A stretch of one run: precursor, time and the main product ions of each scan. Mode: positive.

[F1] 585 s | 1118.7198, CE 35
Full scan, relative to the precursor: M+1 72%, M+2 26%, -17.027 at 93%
909.4259;100

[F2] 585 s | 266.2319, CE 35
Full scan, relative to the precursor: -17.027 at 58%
238.0331;100
249.1157;71
202.1344;49
251.0869;40
248.2392;33
249.9536;12
225.1019;10
192.1222;9
167.0557;8
222.9109;7
219.8844;6
242.9321;6
236.1743;5
220.9130;3
191.1465;3
176.0772;3
194.1099;3

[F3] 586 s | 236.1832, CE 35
218.2251;100
159.1789;61
151.1715;44
193.1597;43
195.0084;39
182.8919;37
194.0990;24
171.9068;22
101.0845;19
147.1671;18
101.8989;17
133.0950;15
119.0860;13
118.1113;12
218.9616;11
191.2135;11
145.9148;7

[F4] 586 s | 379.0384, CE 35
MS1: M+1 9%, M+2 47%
311.0076;100
310.1407;45

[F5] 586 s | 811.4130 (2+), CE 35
736.5972;100
680.0893;43
737.4676;22
1164.5648;15
722.6471;13
680.9151;13
788.5765;13
787.9152;10
1165.5642;10
1065.5271;8
1221.6676;8
801.7149;7
665.9507;7
793.3725;5
794.0558;5
666.5815;5
1222.6256;5
727.7538;4
723.5649;4
1166.5018;4
1066.4645;4

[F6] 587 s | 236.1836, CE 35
166.1810;100
151.2003;16
218.1405;10
177.0094;8
180.2119;8
171.9246;7
192.0689;6

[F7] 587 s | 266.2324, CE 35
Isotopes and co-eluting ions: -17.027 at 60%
237.9878;100
202.0624;56
249.1921;33
250.9710;26
248.0786;14
220.1393;9
250.0456;6
225.0629;5
203.0786;4
174.1075;4
221.0840;4

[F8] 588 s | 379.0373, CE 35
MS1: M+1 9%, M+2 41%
310.9782;100
310.0085;32

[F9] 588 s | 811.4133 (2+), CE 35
736.9151;100
736.2737;90
680.4921;66
679.8155;49
788.1706;33
737.5275;31
1164.5397;29
722.8300;26
666.1274;23
1165.5950;21
793.6352;14
1221.6224;12
1066.5270;11
1065.4657;11
801.7122;9
1222.7001;8
727.7014;8
789.1751;7
994.4582;7
1166.6249;7
681.5017;6
728.6019;5
667.0800;5
995.4787;4
780.4526;4
1223.6833;4
456.2286;4
538.3365;4
802.5534;4
792.6940;3
794.5050;3

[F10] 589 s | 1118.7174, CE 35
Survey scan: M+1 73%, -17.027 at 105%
653.1847;100
1038.7382;11

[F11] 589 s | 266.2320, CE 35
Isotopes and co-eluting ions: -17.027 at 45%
237.9402;100
249.1207;60
202.1353;49
251.0267;30
248.2926;23
222.0753;10
165.8724;10
237.1672;9
250.1246;9
192.0789;8
225.1038;8
173.9973;6
221.0373;6
222.9854;5
230.2116;4
167.0382;4
214.0754;3
197.0679;3

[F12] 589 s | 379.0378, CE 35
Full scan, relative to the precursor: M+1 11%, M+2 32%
311.0096;100
310.1449;43

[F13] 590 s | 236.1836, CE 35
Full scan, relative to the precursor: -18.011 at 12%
159.0908;100
195.0309;45
176.1776;38
219.2688;38
213.0335;37
221.0474;36
179.2040;33
207.9540;33
189.9879;18
166.8745;17
217.7990;16
123.9169;14
137.9771;13
200.2532;11
192.2014;10
150.1059;6

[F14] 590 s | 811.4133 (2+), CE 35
736.6428;100
680.0623;45
737.4567;19
1164.5299;16
680.9125;14
666.2352;11
788.4993;11
1165.5225;11
787.7741;8
801.7009;6
1221.6240;6
722.9105;5
793.2910;5
1222.5773;5
1065.5111;5
1066.5319;4
727.6605;4
994.4089;4
722.2888;4
1166.5151;3
723.5308;3
794.0908;3
308.2530;3

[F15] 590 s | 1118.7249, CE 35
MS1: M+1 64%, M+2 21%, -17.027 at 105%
887.7581;100

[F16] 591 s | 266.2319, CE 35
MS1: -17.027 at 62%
238.0581;100
249.1298;77
202.0756;73
250.9249;26
250.0584;22
248.0597;21
225.0168;19
166.0839;15
173.9686;13
222.9689;12
192.1582;8
230.1601;7
260.7790;5
260.0919;5
203.1499;5
178.1768;5
167.1630;5
175.0830;5
219.9531;4
222.0892;4
239.2364;4

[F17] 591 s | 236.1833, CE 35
166.1712;100
219.0595;22
218.2425;13
194.8706;8
90.0880;7
199.8211;7
221.0308;5
190.2364;4
176.9759;3
159.0272;3

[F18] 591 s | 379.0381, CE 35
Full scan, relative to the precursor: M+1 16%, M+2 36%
310.9685;100
309.9839;32

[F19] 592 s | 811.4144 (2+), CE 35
737.0046;100
680.4559;51
736.3598;49
679.7640;25
788.1501;22
1165.5461;20
722.6804;19
666.0946;19
1164.5249;18
793.6303;14
1065.4794;9
1222.5808;9
789.0976;8
801.6970;7
1221.5293;7
723.6223;6
1066.5365;6
737.9146;5
994.4236;5
727.7113;4
681.5054;4
1166.5620;4
308.2374;4
728.5643;3
666.9142;3
439.1226;3
995.5678;3

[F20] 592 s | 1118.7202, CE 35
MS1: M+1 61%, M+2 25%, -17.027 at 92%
907.4357;100

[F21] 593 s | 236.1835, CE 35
86.0999;100
87.1764;56
166.2962;3

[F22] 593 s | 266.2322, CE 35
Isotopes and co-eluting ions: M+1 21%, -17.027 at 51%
237.9881;100
249.1418;63
201.9959;62
251.0367;23
250.1307;14
248.2205;13
225.1166;12
192.0895;10
167.0849;9
222.0570;5
239.0630;5
220.1434;5
174.0548;5
193.1053;4
203.1568;3

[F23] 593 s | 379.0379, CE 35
310.9324;100
309.9804;32

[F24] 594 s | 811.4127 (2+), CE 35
736.9915;100
736.3764;66
680.4796;52
788.2103;36
679.8512;33
1164.5537;22
666.0842;21
722.6323;18
1165.6082;17
1065.5555;11
1221.5446;10
1222.5693;9
793.1357;9
793.9892;7
801.8399;6
789.0253;6
1066.5605;6
994.5298;6
1166.6621;5
667.0786;5
723.7374;5
995.4504;4
308.0884;4
737.8939;4
538.3427;4
727.5506;3
728.2165;3
780.3847;3
1223.6449;3

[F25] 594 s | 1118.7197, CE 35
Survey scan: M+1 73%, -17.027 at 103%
1100.5929;100
1090.0747;70

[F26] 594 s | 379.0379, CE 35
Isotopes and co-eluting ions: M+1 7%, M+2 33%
310.9591;100
309.9402;31

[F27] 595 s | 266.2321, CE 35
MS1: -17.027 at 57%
237.9689;100
249.0818;64
201.9864;61
250.8797;40
248.1330;18
166.0416;8
222.0010;7
167.1100;6
195.1090;5
210.0944;5
191.9702;5
174.1196;5
223.9475;5
239.0820;4
230.1138;4
224.9985;4
257.8023;3

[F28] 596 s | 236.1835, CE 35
166.1808;100
180.1674;17
159.0833;14
191.2181;13
178.9212;11
218.1339;11
151.1010;11
195.1521;10
161.0968;5
187.9884;5
164.1276;4

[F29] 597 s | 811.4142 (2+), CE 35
736.6160;100
680.1122;45
737.6008;17
1164.4790;15
788.1740;15
1165.5482;11
681.0479;10
793.5683;9
666.1852;9
723.0303;9
802.1593;6
1221.5808;6
1222.7094;5
1066.4893;5
1065.5176;5
722.3519;5
789.0154;5
1166.5588;4
994.5356;4
727.7739;4

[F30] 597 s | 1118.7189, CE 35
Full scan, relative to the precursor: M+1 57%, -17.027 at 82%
988.0249;100

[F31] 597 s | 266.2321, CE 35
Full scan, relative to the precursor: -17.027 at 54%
238.0515;100
249.1273;68
202.0857;56
251.1239;44
248.1877;31
225.0916;15
166.0033;9
250.2128;9
239.2712;9
174.0245;7
167.1228;7
221.2538;5
138.1692;4

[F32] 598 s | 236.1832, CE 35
86.1055;100
166.1230;4

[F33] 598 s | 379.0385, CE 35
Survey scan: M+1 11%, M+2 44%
310.9768;100
310.0372;39

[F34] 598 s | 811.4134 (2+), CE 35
737.0151;100
680.1513;58
736.3818;38
1165.5486;17
788.5357;17
666.0845;16
1164.4581;14
722.7230;12
681.0581;10
793.1855;9
1066.6167;9
1065.4973;8
1221.6306;8
793.9576;6
801.7933;6
1222.5117;6
1166.5068;5
787.9078;5
666.9046;5
737.9478;5
994.4079;5
995.4819;4
728.4157;4
727.7203;4
308.2404;4

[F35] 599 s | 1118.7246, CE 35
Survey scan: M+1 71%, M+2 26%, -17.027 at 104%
602.7488;100

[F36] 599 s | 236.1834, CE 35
86.1205;100
166.1104;4

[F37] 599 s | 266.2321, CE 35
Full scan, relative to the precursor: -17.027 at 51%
238.0062;100
202.0166;77
249.1793;72
251.1028;61
248.0322;37
250.1851;26
203.0863;15
219.9644;14
166.0169;14
167.0927;13
224.9418;12
222.2012;11
191.9115;10
174.0134;10
257.1958;6
190.1420;6
134.1087;6
222.8548;6
117.1306;5
238.9672;4
197.1100;4
192.9691;4
235.1436;3
223.8152;3
240.0594;3
188.1345;3
230.0526;3

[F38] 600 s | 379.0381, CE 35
310.9869;100
310.0068;31

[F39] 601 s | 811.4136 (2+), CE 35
736.5822;100
680.1276;51
737.4775;21
1164.5928;14
788.5397;13
666.1277;12
1165.5883;12
787.9040;10
723.1246;9
680.8692;8
1065.5524;7
801.7997;6
722.3863;5
1221.5422;5
1222.6372;4
794.0809;4
308.3074;4
994.4515;3
1066.4922;3
1166.6204;3

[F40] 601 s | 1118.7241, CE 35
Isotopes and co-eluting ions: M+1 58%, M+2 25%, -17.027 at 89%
667.5034;100
665.5439;66
1058.5551;63

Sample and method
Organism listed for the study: Brassica oleracea var. capitata
Instrument: LTQ-FT (Thermo Fisher Scientific)
Sample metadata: tissue: leaf; organism: Brassica oleracea var. capitata; cultivar: Teruyoshi
Dataset: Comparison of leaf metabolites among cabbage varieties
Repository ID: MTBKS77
